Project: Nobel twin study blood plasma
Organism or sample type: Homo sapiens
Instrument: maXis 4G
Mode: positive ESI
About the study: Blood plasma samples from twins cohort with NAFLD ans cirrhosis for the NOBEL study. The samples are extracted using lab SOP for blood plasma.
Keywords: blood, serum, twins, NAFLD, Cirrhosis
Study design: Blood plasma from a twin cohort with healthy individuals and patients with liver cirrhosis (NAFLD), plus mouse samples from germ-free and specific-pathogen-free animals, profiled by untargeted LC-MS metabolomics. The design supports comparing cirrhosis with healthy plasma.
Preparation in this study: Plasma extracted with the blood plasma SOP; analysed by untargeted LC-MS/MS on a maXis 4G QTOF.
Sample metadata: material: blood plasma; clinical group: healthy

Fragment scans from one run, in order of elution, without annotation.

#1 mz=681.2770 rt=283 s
299.1389 (100), 429.1693 (86), 152.0707 (16), 430.1656 (15), 300.1450 (13), 428.1777 (11), 649.2547 (11), 268.1181 (10), 681.2744 (9), 411.1487 (9), 226.1049 (8), 225.1001 (8), 248.0866 (8), 407.1202 (8), 271.1397 (7), 150.0528 (7), 239.1207 (6), 369.1330 (6), 333.1785 (6), 251.2018 (6), 198.1142 (6), 210.1200 (6), 431.1780 (6), 301.1570 (6), 341.1465 (5), 351.1255 (5), 263.1129 (5), 347.2071 (5)

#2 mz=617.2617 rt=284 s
104.1081 (100), 480.2150 (91), 477.9893 (68), 540.0140 (63), 133.1043 (58), 373.9682 (56), 391.1446 (56), 481.2145 (55), 246.9259 (53), 413.9724 (52), 136.0828 (51), 270.9168 (51), 615.3087 (51), 184.0751 (50), 299.1411 (46), 267.9425 (44), 601.2641 (41), 617.2553 (40), 149.1353 (40), 228.9151 (38), 297.1279 (38), 431.8636 (38), 533.7698 (36), 493.1502 (35), 155.0576 (34), 202.0866 (34), 507.1961 (34), 231.0847 (34)

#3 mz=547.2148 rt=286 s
547.2182 (100), 371.1832 (30), 396.1084 (13), 325.1729 (13), 281.9763 (12), 426.0782 (12), 410.1836 (12), 282.0589 (11), 143.0511 (11), 463.4225 (10), 530.2875 (10), 100.1151 (10), 185.0630 (10), 326.1790 (10), 397.0764 (10), 188.0707 (10), 249.0560 (10), 183.0594 (9), 167.0849 (9), 370.1156 (9), 135.1182 (9), 265.1460 (9), 427.2301 (9), 299.2451 (8), 514.1325 (8), 229.0773 (8), 283.1223 (8), 293.1166 (8)

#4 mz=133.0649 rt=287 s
133.0644 (100), 105.0691 (10), 86.0948 (10), 114.9484 (6), 86.0819 (6), 123.0827 (6), 81.8764 (5), 105.0265 (5), 90.9740 (4), 125.9850 (4), 102.9768 (3)

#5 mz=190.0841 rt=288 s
130.0638 (100), 172.9563 (22), 128.0481 (20), 144.0575 (16), 143.0696 (14), 176.9001 (13), 167.9791 (12), 135.0450 (12), 167.0542 (12), 89.0430 (10), 97.9894 (10), 148.0473 (8), 105.9680 (6), 181.1261 (6), 168.9460 (5)

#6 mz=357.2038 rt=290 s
357.2017 (100), 267.1647 (10), 244.0240 (10), 178.0524 (9), 189.1277 (9), 355.1922 (9), 202.0932 (8), 123.1202 (8), 141.9464 (8), 313.2052 (8), 310.9975 (8), 133.9285 (8), 133.0982 (7), 80.0240 (7), 113.0163 (7), 340.9925 (7), 186.0923 (6), 271.1665 (6), 309.1507 (6), 317.2217 (6), 203.1846 (6), 233.0814 (6), 253.2000 (6), 131.0830 (6), 199.9781 (6), 298.1776 (6), 188.9861 (6), 322.1044 (6)

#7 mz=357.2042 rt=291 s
357.2062 (100), 355.1397 (15), 260.1069 (12), 251.3164 (10), 281.2220 (10), 215.0536 (9), 271.1924 (9), 111.0742 (8), 291.0782 (8), 300.1538 (8), 273.0915 (8), 137.0508 (8), 285.8668 (8), 223.1314 (7), 235.0552 (7), 213.0622 (7), 317.2074 (7), 185.1358 (7), 268.0595 (7), 321.1725 (7), 332.9809 (7), 349.1695 (7), 165.0917 (7), 206.9960 (7), 261.1031 (6), 299.0696 (6), 133.0995 (6), 148.0531 (6)

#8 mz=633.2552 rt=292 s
345.1440 (100), 226.0821 (40), 347.1255 (40), 419.3106 (36), 401.3006 (30), 600.2578 (27), 271.1191 (26), 300.1447 (25), 299.1390 (24), 270.1117 (24), 633.2463 (19), 241.1365 (18), 541.6188 (17), 443.1779 (16), 189.1061 (15), 382.3159 (15), 404.1517 (15), 551.1793 (15), 317.1393 (14), 562.2767 (14), 418.1359 (13), 440.2574 (13), 601.2680 (13), 128.0647 (13), 197.0703 (13), 241.0718 (13), 145.0995 (12), 223.0619 (12)

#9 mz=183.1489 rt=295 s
156.1392 (100), 183.1467 (73), 141.9573 (26), 165.1263 (23), 84.9592 (21), 131.9730 (19), 159.0830 (17), 144.0604 (16), 125.0967 (13), 132.9550 (13), 150.9596 (13), 159.9754 (13), 157.1397 (13), 113.9650 (12), 138.0430 (11), 114.9486 (9), 131.0029 (9), 85.0656 (8), 140.9675 (7), 118.1364 (4)

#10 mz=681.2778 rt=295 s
299.1383 (100), 429.1671 (34), 205.0972 (27), 271.1461 (26), 333.1436 (22), 399.1270 (21), 648.2333 (21), 579.3218 (17), 190.0878 (17), 531.2396 (17), 196.0615 (17), 299.1033 (16), 681.2690 (16), 313.1169 (16), 369.1500 (15), 250.0895 (15), 256.0830 (15), 629.2350 (15), 287.1522 (14), 493.5584 (13), 601.2209 (13), 240.1057 (13), 614.2480 (13), 100.9429 (12), 541.2760 (12), 230.0979 (12), 401.1831 (12), 479.1596 (12)

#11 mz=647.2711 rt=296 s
299.1386 (100), 647.2731 (94), 313.1182 (53), 271.1077 (28), 253.1009 (22), 629.2670 (21), 303.1329 (19), 301.1192 (19), 299.0998 (18), 331.1242 (17), 254.1116 (16), 297.1256 (15), 630.2715 (15), 187.0841 (14), 329.1434 (13), 225.1000 (13), 314.1243 (11), 327.1312 (10), 325.1271 (10), 201.1005 (10), 257.0923 (10), 526.2073 (10), 266.0661 (9), 300.1349 (9), 283.1071 (9), 525.1891 (9), 532.2314 (9), 266.1063 (8)

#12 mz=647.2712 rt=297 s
647.2733 (100), 299.1380 (54), 253.1007 (38), 255.1088 (29), 313.1146 (28), 629.2628 (23), 213.0992 (21), 299.1029 (19), 331.1330 (15), 115.0391 (14), 273.1240 (14), 314.1234 (14), 315.1340 (14), 265.1813 (13), 329.1454 (12), 630.2759 (12), 200.1044 (11), 285.1357 (11), 250.1127 (10), 254.0952 (10), 463.0537 (10), 185.1294 (10), 271.1059 (10), 240.0925 (10), 184.9997 (10), 463.1594 (10), 86.0929 (9), 161.0967 (9)

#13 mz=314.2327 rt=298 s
314.2350 (100), 85.0283 (82), 312.2122 (29), 253.1465 (25), 279.1227 (20), 179.0662 (16), 299.1357 (14), 129.0739 (14), 217.1182 (13), 255.1098 (13), 263.0353 (12), 93.0684 (11), 296.1296 (11), 238.1645 (11), 254.0971 (11), 150.0892 (10), 280.1357 (10), 237.1258 (9), 301.1270 (9), 183.0900 (8), 235.1170 (8), 253.1922 (8), 269.1313 (8), 153.1161 (8), 245.0696 (8), 80.9491 (8), 137.0595 (8), 151.0732 (8)

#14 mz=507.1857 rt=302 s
505.2024 (100), 329.1788 (30), 443.1474 (30), 425.1260 (20), 173.0565 (19), 492.1770 (19), 489.2756 (18), 266.1998 (15), 401.0126 (15), 275.0102 (14), 390.1821 (14), 224.9019 (13), 333.1118 (13), 277.1465 (13), 211.1453 (13), 279.1934 (12), 327.0178 (12), 354.0795 (11), 233.1858 (11), 253.0768 (11), 387.0471 (11), 461.1564 (11), 504.2910 (11), 303.1346 (11), 326.9698 (11), 376.9712 (11), 434.9810 (11), 163.0751 (10)

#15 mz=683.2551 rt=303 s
333.1464 (100), 529.2072 (87), 429.1640 (64), 299.1424 (51), 587.2073 (50), 530.2231 (50), 461.1539 (39), 334.1448 (38), 630.2356 (37), 187.0856 (33), 233.0856 (31), 229.0986 (31), 271.1024 (28), 315.1333 (27), 269.0872 (27), 630.1923 (27), 255.1129 (26), 195.0516 (26), 479.1555 (26), 649.2416 (26), 172.0751 (24), 333.0796 (23), 677.8663 (23), 629.2195 (23), 341.1050 (21), 648.2316 (21), 370.1449 (20), 138.9226 (19)

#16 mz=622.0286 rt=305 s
622.0298 (100), 448.3028 (16), 325.1161 (8), 355.2697 (8), 558.0179 (7), 619.2506 (6), 541.1134 (5), 299.1357 (5), 449.3053 (5), 540.0046 (5), 415.9753 (5), 420.0717 (4), 351.9562 (4), 413.9750 (4), 475.9938 (4), 430.2939 (4), 414.2989 (4), 292.9163 (3), 212.9130 (3), 395.9573 (3), 411.9746 (3), 133.1049 (3), 243.9395 (3), 247.9290 (3), 555.2283 (3), 227.9363 (3), 310.2622 (3), 431.3222 (3)

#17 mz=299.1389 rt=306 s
299.1407 (100), 243.1449 (31), 284.2669 (26), 239.1255 (23), 231.1086 (17), 271.1539 (17), 267.1181 (17), 137.9653 (16), 125.0978 (14), 230.1612 (14), 267.0217 (14), 210.1142 (14), 197.1110 (14), 237.1024 (14), 240.7909 (13), 280.1209 (13), 203.0564 (12), 143.0936 (12), 222.1522 (12), 257.2485 (12), 286.9423 (12), 221.1490 (12), 241.1311 (12), 213.1910 (11), 81.0679 (11), 193.1208 (11), 195.1014 (11), 79.0526 (10)

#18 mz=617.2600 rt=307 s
180.1014 (100), 299.1376 (44), 615.2701 (42), 480.2223 (36), 239.1161 (32), 245.9383 (32), 224.1108 (29), 181.1020 (28), 269.9332 (27), 540.0182 (25), 267.9449 (24), 585.2706 (24), 226.9126 (23), 254.9285 (21), 291.9387 (20), 584.1478 (20), 246.9187 (20), 270.1125 (19), 477.9839 (19), 440.2024 (18), 481.2135 (18), 250.9102 (18), 491.0574 (18), 536.2084 (18), 228.9278 (17), 518.9627 (17), 601.2211 (17), 287.1305 (17)

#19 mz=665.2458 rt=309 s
315.1326 (100), 333.1073 (40), 188.0707 (39), 315.0984 (24), 334.1143 (18), 316.1388 (17), 160.0729 (13), 232.0857 (13), 234.0891 (11), 443.1386 (10), 529.2105 (10), 629.2235 (10), 241.0980 (10), 233.1065 (9), 226.1104 (9), 246.9823 (8), 134.0904 (8), 489.9852 (8), 174.0926 (8), 361.1450 (7), 511.2833 (7), 492.2405 (7), 215.0847 (7), 245.1349 (7), 298.0916 (7), 389.0276 (7), 623.1991 (6), 210.9307 (6)

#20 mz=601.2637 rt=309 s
601.2665 (100), 299.1388 (87), 184.0710 (39), 307.0784 (31), 195.0895 (27), 267.1118 (27), 482.2125 (26), 496.2155 (26), 434.1772 (25), 300.1428 (24), 464.1695 (23), 431.1134 (23), 228.9137 (22), 478.0562 (22), 456.2142 (21), 410.3021 (20), 557.2532 (20), 238.0856 (20), 303.1322 (20), 337.1720 (20), 442.6992 (20), 425.1837 (19), 220.7433 (19), 229.0751 (19), 249.1651 (19), 519.4949 (19), 376.1802 (18), 158.9068 (18)

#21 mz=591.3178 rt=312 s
591.3217 (100), 466.2343 (56), 299.1400 (40), 467.2424 (14), 184.0732 (11), 589.2987 (11), 225.1310 (10), 300.1429 (9), 448.2257 (8), 184.0982 (7), 302.1541 (7), 319.1791 (6), 104.1058 (6), 243.1463 (6), 188.1044 (5), 203.0861 (5), 464.2149 (5), 305.1527 (5), 554.8097 (5), 163.0725 (5), 258.1111 (5), 411.2832 (5), 232.9702 (4), 403.0925 (4), 418.9641 (4), 147.1166 (4), 284.0536 (4), 316.1432 (4)

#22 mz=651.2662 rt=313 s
651.2731 (100), 299.1364 (60), 427.1533 (35), 301.1113 (34), 255.1154 (23), 188.0704 (20), 198.0847 (19), 317.1446 (18), 648.3062 (18), 136.0735 (16), 213.1013 (16), 631.2402 (16), 195.0872 (16), 554.1278 (16), 317.1094 (15), 189.0791 (15), 269.1307 (15), 444.1853 (14), 300.1402 (14), 148.0779 (14), 161.0729 (13), 227.1115 (13), 616.2462 (12), 289.1286 (12), 527.1771 (12), 210.1018 (12), 238.0934 (11), 277.2512 (11)

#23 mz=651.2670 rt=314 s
651.2661 (100), 255.1093 (31), 299.1395 (30), 191.1155 (29), 427.1478 (29), 428.1540 (26), 317.0577 (22), 267.0923 (21), 445.1880 (21), 191.0880 (20), 319.1324 (20), 285.1188 (19), 364.0847 (17), 471.2183 (17), 635.2455 (16), 192.8753 (15), 511.2006 (15), 227.1129 (15), 457.1980 (15), 213.1016 (14), 240.0904 (14), 485.2111 (14), 126.0535 (14), 383.1664 (14), 278.0836 (13), 473.3229 (13), 301.1230 (13), 228.0844 (13)

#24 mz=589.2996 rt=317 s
464.2193 (100), 297.1241 (96), 589.3077 (53), 466.2345 (40), 587.2823 (36), 184.0739 (26), 465.2333 (13), 586.2671 (12), 208.9684 (12), 228.1186 (11), 284.0637 (11), 331.1716 (11), 99.0424 (11), 104.1076 (10), 239.1171 (10), 378.9945 (10), 302.1635 (10), 394.9495 (9), 244.9589 (9), 243.1171 (9), 302.1123 (9), 456.8554 (9), 172.0752 (8), 183.0906 (8), 269.1385 (8), 577.2324 (8), 270.8857 (8), 329.1398 (8)

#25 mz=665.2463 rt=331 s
315.1339 (100), 529.2098 (63), 333.1077 (60), 315.0967 (55), 188.0703 (31), 511.1965 (31), 334.1130 (29), 443.1473 (26), 530.2133 (25), 229.0984 (20), 215.0829 (19), 512.1980 (18), 244.1227 (16), 233.0868 (16), 316.1418 (16), 245.1339 (16), 444.1613 (16), 629.2183 (15), 425.1323 (14), 461.1639 (14), 205.0993 (13), 493.1873 (12), 199.0878 (12), 494.2872 (12), 424.1971 (11), 528.2006 (11), 227.0810 (11), 80.9769 (10)

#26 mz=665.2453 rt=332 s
529.2052 (100), 315.1332 (99), 233.0921 (72), 315.1002 (71), 333.1067 (70), 443.1459 (46), 205.1005 (44), 188.0712 (39), 299.1403 (33), 316.0997 (32), 269.0936 (31), 129.1008 (31), 311.1202 (30), 528.2037 (30), 530.2136 (29), 162.0912 (26), 341.1127 (24), 229.1013 (23), 511.1931 (21), 526.2128 (21), 316.1357 (21), 291.0981 (18), 101.0694 (18), 334.1127 (18), 531.1980 (17), 605.5771 (17), 654.2572 (17), 212.1369 (16)

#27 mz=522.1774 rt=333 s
522.1764 (100), 328.1343 (38), 330.1495 (30), 329.1368 (20), 346.1405 (14), 192.1179 (14), 331.1498 (9), 190.1035 (7), 137.0244 (7), 111.0063 (6), 298.1190 (5), 105.0174 (5), 191.1122 (5), 177.0923 (4), 199.0186 (4), 215.0579 (4), 459.1811 (4), 109.1056 (4), 161.0669 (3), 208.1122 (3), 507.4897 (3), 165.0418 (3), 193.1086 (3), 191.0839 (3), 273.1369 (3), 409.1441 (3), 179.0733 (3), 347.2444 (3)

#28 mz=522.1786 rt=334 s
522.1763 (100), 328.1370 (48), 330.1489 (28), 192.1182 (26), 190.1009 (13), 346.1431 (12), 148.0695 (9), 329.1476 (8), 331.1542 (7), 178.1046 (6), 191.1055 (6), 83.0109 (6), 208.1123 (6), 151.0407 (5), 193.1205 (5), 184.0708 (4), 162.0760 (4), 423.0222 (4), 172.1201 (4), 325.1146 (4), 111.0091 (4), 121.0338 (4), 498.4918 (4), 397.3003 (4), 137.0972 (4), 110.0406 (3), 128.9845 (3), 329.2573 (3)

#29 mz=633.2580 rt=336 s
299.1390 (100), 184.0726 (76), 633.2521 (58), 300.1442 (36), 243.1276 (35), 615.2508 (29), 427.1547 (28), 271.1452 (24), 429.1628 (24), 401.1431 (23), 284.1183 (21), 225.1019 (21), 327.1325 (21), 104.1072 (20), 212.1316 (20), 441.3352 (19), 269.1233 (19), 385.1643 (18), 520.9423 (18), 213.1328 (17), 283.1066 (17), 611.7813 (17), 462.1690 (16), 631.2372 (16), 269.0759 (15), 437.3476 (15), 185.0818 (15), 315.1327 (15)

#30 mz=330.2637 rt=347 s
330.2655 (100), 85.0286 (83), 271.1923 (19), 85.1001 (6), 187.1726 (4), 257.1618 (4), 129.0753 (4), 113.1316 (3), 171.1217 (3), 148.0816 (3), 202.8636 (3), 199.0241 (3), 119.0834 (3), 200.0712 (3), 272.1263 (3), 175.1106 (3), 191.0193 (3), 174.8975 (3), 211.1138 (3), 280.1143 (3), 200.9733 (3), 323.0812 (3), 285.1595 (2)
